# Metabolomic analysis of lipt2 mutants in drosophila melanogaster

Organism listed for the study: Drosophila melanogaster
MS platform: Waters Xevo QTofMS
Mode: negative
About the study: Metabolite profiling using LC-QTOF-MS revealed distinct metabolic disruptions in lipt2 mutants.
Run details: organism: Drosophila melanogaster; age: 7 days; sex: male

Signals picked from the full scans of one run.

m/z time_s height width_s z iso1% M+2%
144.967 1056 7.1e0 8 - - -
244.967 1056 2.8e1 19 - - -
112.986 1056 1.9e1 10 - - -
132.867 1058 1.2e1 6 - - -
186.956 1058 1.1e1 4 - - -
120.924 1058 4.1e0 8 - - -
134.863 1058 1.2e1 6 - - -
116.968 1058 1.2e1 5 - - -
196.874 1058 7.1e0 8 - - -
172.952 1058 5.1e0 6 - - -
134.944 1060 9.5e0 7 - - -
136.860 1060 5.2e0 4 - - -
157.998 1060 8.1e0 6 - - -
218.013 1060 7.6e0 4 - - -
244.962 1061 2.8e1 6 - - -
112.985 1061 1.6e1 14 - - -
158.921 1061 1.0e1 8 - - -
243.968 1061 9.1e0 3 - - -
116.926 1062 1.3e1 3 - - -
160.916 1062 8.1e0 4 - - -
277.970 1062 6.1e0 4 - - -
212.927 1063 3.0e0 8 - - -
284.993 1063 6.1e0 8 - - -
134.869 1064 9.1e0 9 - - -
398.947 1064 7.1e0 5 - - -
179.015 1065 1.6e1 3 - - -
223.022 1065 9.1e0 8 - - -
134.939 1065 9.1e0 8 - - -
94.930 1065 3.0e0 4 - - -
89.022 1065 2.0e0 4 - - -
118.931 1066 1.5e1 13 - - -
172.938 1066 4.1e0 4 - - -
218.922 1067 1.9e1 11 - - -
466.862 1067 2.0e0 5 - - -
221.025 1068 2.3e1 12 - - -
192.958 1068 1.6e1 9 - - -
108.901 1068 1.1e1 14 - - -
189.959 1068 4.1e0 3 - - -
110.900 1069 9.1e0 14 - - -
241.094 1069 2.0e0 6 - - -
